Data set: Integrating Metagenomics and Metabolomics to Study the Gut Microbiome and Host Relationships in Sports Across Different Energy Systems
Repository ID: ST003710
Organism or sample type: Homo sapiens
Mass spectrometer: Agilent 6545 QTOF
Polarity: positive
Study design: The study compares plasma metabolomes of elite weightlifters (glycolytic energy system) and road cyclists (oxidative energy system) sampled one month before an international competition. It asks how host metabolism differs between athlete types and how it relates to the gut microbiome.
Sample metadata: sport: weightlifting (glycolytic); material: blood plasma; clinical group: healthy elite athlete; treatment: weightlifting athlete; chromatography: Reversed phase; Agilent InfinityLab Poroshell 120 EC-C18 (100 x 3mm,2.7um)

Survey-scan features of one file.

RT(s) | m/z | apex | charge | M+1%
958 | 540.499 | 7.7e3 | 1 | 37
958 | 403.359 | 2.6e3 | - | -
958 | 501.392 | 1.7e3 | - | -
958 | 111.081 | 1.5e3 | - | -
959 | 317.270 | 7.3e3 | - | -
959 | 253.254 | 6.1e3 | - | -
959 | 557.457 | 4.9e3 | - | -
959 | 95.086 | 2.9e3 | - | -
959 | 133.101 | 2.6e3 | - | -
959 | 541.447 | 1.9e3 | - | -
959 | 116.972 | 1.9e3 | - | -
959 | 125.096 | 1.7e3 | - | -
959 | 543.430 | 1.4e3 | - | -
960 | 474.315 | 8.4e3 | - | -
960 | 207.175 | 6.0e3 | - | -
960 | 299.259 | 6.0e3 | - | -
960 | 119.086 | 3.2e3 | - | -
960 | 123.117 | 3.0e3 | - | -
960 | 993.255 | 1.8e3 | - | -
960 | 884.505 | 1.5e3 | - | -
960 | 826.590 | 1.3e3 | - | -
961 | 612.557 | 4.4e3 | - | -
961 | 864.507 | 1.6e3 | - | -
961 | 949.468 | 1.5e3 | - | -
962 | 537.415 | 2.8e3 | - | -
962 | 135.044 | 2.0e3 | - | -
962 | 298.380 | 2.0e3 | - | -
962 | 850.555 | 1.9e3 | - | -
962 | 855.583 | 1.8e3 | - | -
962 | 802.586 | 1.7e3 | - | -
963 | 700.523 | 4.2e3 | - | -
964 | 614.598 | 4.1e3 | - | -
964 | 800.579 | 2.0e3 | - | -
964 | 589.447 | 1.8e3 | - | -
964 | 707.589 | 1.3e3 | - | -
965 | 433.368 | 6.6e3 | 1 | 31
965 | 284.296 | 6.0e3 | - | -
965 | 718.577 | 4.9e3 | - | -
965 | 121.029 | 2.4e3 | - | -
965 | 803.606 | 1.9e3 | - | -
965 | 716.521 | 1.6e3 | - | -
965 | 279.093 | 1.6e3 | - | -
965 | 658.511 | 1.2e3 | - | -
966 | 793.559 | 7.0e3 | - | -
966 | 816.628 | 4.2e3 | 1 | 51
966 | 805.617 | 3.0e3 | - | -
966 | 844.622 | 2.9e3 | 1 | 61
966 | 441.299 | 2.7e3 | - | -
966 | 741.561 | 2.7e3 | - | -
966 | 764.593 | 2.5e3 | - | -
966 | 920.467 | 2.5e3 | 1 | 57
966 | 779.597 | 1.5e3 | - | -
967 | 837.620 | 8.1e3 | - | -
967 | 491.372 | 8.0e3 | 1 | 32
967 | 848.550 | 7.1e3 | 1 | 56
967 | 802.542 | 6.1e3 | 1 | 51
967 | 833.647 | 6.1e3 | - | -
967 | 835.663 | 5.8e3 | 1 | 55
967 | 798.631 | 5.5e3 | - | -
967 | 825.560 | 5.4e3 | 1 | 48
967 | 858.599 | 5.0e3 | 1 | 69
967 | 656.497 | 4.8e3 | - | -
967 | 815.574 | 4.6e3 | - | -
967 | 754.576 | 4.4e3 | 1 | 48
967 | 855.576 | 4.3e3 | - | -
967 | 447.347 | 4.1e3 | - | -
967 | 822.599 | 4.0e3 | - | -
967 | 740.523 | 3.8e3 | - | -
967 | 341.179 | 3.6e3 | - | -
967 | 765.562 | 3.4e3 | - | -
967 | 740.556 | 3.2e3 | - | -
967 | 265.253 | 3.1e3 | - | -
967 | 753.584 | 3.0e3 | - | -
967 | 561.489 | 3.0e3 | - | -
967 | 842.606 | 2.6e3 | - | -
967 | 766.650 | 2.4e3 | - | -
967 | 1098.750 | 2.2e3 | - | -
967 | 749.548 | 2.1e3 | - | -
967 | 751.549 | 2.0e3 | - | -
967 | 493.388 | 1.9e3 | - | -
967 | 872.555 | 1.9e3 | - | -
967 | 847.547 | 1.7e3 | - | -
967 | 874.559 | 1.5e3 | - | -
968 | 593.478 | 7.3e3 | - | -
968 | 575.468 | 6.5e3 | 1 | 56
968 | 615.459 | 3.9e3 | - | -
968 | 616.464 | 3.2e3 | - | -
968 | 391.356 | 3.2e3 | - | -
968 | 799.601 | 2.9e3 | - | -
968 | 149.036 | 2.4e3 | - | -
968 | 283.264 | 2.3e3 | - | -
968 | 819.573 | 2.2e3 | - | -
968 | 748.612 | 2.2e3 | - | -
968 | 749.556 | 2.1e3 | - | -
968 | 770.516 | 2.0e3 | - | -
968 | 129.018 | 1.9e3 | - | -
968 | 875.652 | 1.9e3 | - | -
968 | 791.618 | 1.9e3 | - | -
968 | 167.034 | 1.6e3 | - | -
968 | 304.334 | 1.6e3 | - | -
